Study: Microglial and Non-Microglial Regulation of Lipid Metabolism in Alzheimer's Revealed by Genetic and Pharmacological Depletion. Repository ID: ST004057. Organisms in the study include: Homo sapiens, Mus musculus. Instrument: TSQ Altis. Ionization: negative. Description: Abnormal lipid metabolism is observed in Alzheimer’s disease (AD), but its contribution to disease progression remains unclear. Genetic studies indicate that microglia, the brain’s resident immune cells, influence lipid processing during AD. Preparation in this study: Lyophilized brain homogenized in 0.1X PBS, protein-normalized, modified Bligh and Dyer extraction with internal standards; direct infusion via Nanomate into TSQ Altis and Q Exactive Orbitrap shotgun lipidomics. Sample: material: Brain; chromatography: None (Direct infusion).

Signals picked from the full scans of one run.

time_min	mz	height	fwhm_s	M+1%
0.68	611.7	1.1e4	8	-
0.68	983.3	1.1e4	8	-
0.69	830.4	5.3e4	19	-
0.69	631.9	2.9e4	7	-
0.69	735.0	2.3e4	10	-
0.69	652.4	1.8e4	10	-
0.69	626.3	1.4e4	14	-
0.69	645.2	1.2e4	19	-
0.69	928.0	1.1e4	6	-
0.71	870.7	5.7e4	8	-
0.71	987.0	2.3e4	6	-
0.71	997.7	2.1e4	11	44
0.71	977.3	1.5e4	6	-
0.71	639.1	1.4e4	18	-
0.71	974.7	1.4e4	11	-
0.71	967.9	1.0e4	7	68
0.71	969.7	1.0e4	6	-
0.71	980.2	7.4e3	6	-
0.71	990.8	3.6e3	3	-
0.72	699.5	2.1e4	10	-
0.72	626.8	2.0e4	3	-
0.72	931.7	1.5e4	12	-
0.73	655.1	1.9e4	10	-
0.73	993.9	1.3e4	9	64
0.73	949.9	1.3e4	6	-
0.73	937.1	1.0e4	9	-
0.73	615.3	7.5e3	11	-
0.73	957.5	5.9e3	6	-
0.75	813.0	4.0e4	10	-
0.75	952.4	2.7e4	6	58
0.75	670.5	1.8e4	19	-
0.75	962.1	1.5e4	6	-
0.75	929.0	1.5e4	13	-
0.75	916.8	1.4e4	7	-
0.75	966.6	1.4e4	10	66
0.76	801.6	3.3e4	6	-
0.76	922.8	2.2e4	8	-
0.76	640.2	1.8e4	14	-
0.76	951.4	1.6e4	3	-
0.76	650.2	1.5e4	10	-
0.76	641.0	1.3e4	7	-
0.76	653.8	1.3e4	7	-
0.76	990.3	1.2e4	6	-
0.78	621.4	3.0e4	8	-
0.78	629.8	2.1e4	5	-
0.78	707.5	1.7e4	2	-
0.78	901.7	1.5e4	9	-
0.78	970.6	1.3e4	16	-
0.78	961.0	1.1e4	10	-
0.78	982.0	1.1e4	6	-
0.78	617.3	1.1e4	6	-
0.78	611.2	9.4e3	9	-
0.78	985.7	8.3e3	5	-
0.78	999.5	7.6e3	15	-
0.78	989.6	6.7e3	4	-
0.79	672.5	2.8e4	12	-
0.79	967.1	1.9e4	3	-
0.79	676.4	1.9e4	18	-
0.79	963.6	1.5e4	10	-
0.79	945.6	1.4e4	9	-
0.79	637.9	9.4e3	9	-
0.80	802.4	4.2e4	21	-
0.80	911.4	3.6e4	14	-
0.80	759.4	3.1e4	19	-
0.80	712.2	2.9e4	6	-
0.80	618.6	2.3e4	6	-
0.80	623.1	2.1e4	7	-
0.80	631.0	1.8e4	12	-
0.80	612.4	1.1e4	4	-
0.82	804.0	4.5e4	7	-
0.82	895.5	3.0e4	6	-
0.82	919.6	2.6e4	8	-
0.82	942.6	1.8e4	10	-
0.82	940.6	1.4e4	4	-
0.82	611.7	1.0e4	8	-
0.82	991.7	9.9e3	6	-
0.82	957.9	9.2e3	6	-
0.82	665.8	9.2e3	7	-
0.83	699.3	2.7e4	10	-
0.83	874.0	2.6e4	4	-
0.83	632.4	2.6e4	9	-
0.83	996.7	1.5e4	6	-
0.83	614.4	1.4e4	5	-
0.83	929.4	1.4e4	7	-
0.83	978.4	1.3e4	3	84
0.83	988.6	1.1e4	10	-
0.83	959.3	1.1e4	9	-
0.83	994.2	1.0e4	3	-
0.83	646.9	1.0e4	8	-
0.83	977.6	6.8e3	6	-
0.83	984.1	6.2e3	12	-
0.84	685.3	1.9e4	9	-
0.84	935.8	1.5e4	7	-
0.84	605.9	1.2e4	4	-
0.84	645.6	1.1e4	9	-
0.84	665.2	1.1e4	6	-
0.84	615.8	1.1e4	11	-
0.84	639.5	9.7e3	5	-
0.86	853.2	3.7e4	5	-
0.86	831.4	2.6e4	6	-
0.86	616.3	2.0e4	9	44
0.86	654.2	1.9e4	14	-
0.86	922.6	1.7e4	5	-
0.86	972.7	1.4e4	11	-
0.86	636.9	1.0e4	4	-
0.86	607.4	1.0e4	3	-
0.86	610.1	7.5e3	8	-
0.87	859.7	3.4e4	8	-
0.87	914.2	2.5e4	8	-
0.87	953.2	1.6e4	4	-
0.87	605.2	1.4e4	6	-
0.87	662.2	1.2e4	7	-
0.88	626.3	1.4e4	4	-
0.88	603.9	1.3e4	9	-
0.88	642.0	8.7e3	5	-
0.88	987.5	8.4e3	8	-
0.88	963.3	3.8e3	6	-
0.90	706.6	2.2e4	6	-
0.90	636.6	2.1e4	10	-
0.90	941.6	1.8e4	4	-
0.90	664.8	1.6e4	6	-
0.90	607.0	1.5e4	6	-
0.90	625.2	1.2e4	6	-
0.90	939.4	9.9e3	12	-
0.90	610.6	7.3e3	7	-
0.91	898.0	1.9e4	4	-
0.91	616.8	1.7e4	5	-
0.91	667.4	1.2e4	6	-
0.92	877.1	3.9e4	6	-
0.92	733.9	2.0e4	6	-
0.92	654.7	1.8e4	8	-
0.92	929.2	1.2e4	5	-
0.94	665.4	1.8e4	3	-
0.94	676.1	1.5e4	4	-
0.94	945.2	8.8e3	8	-
0.95	857.0	1.1e5	6	-
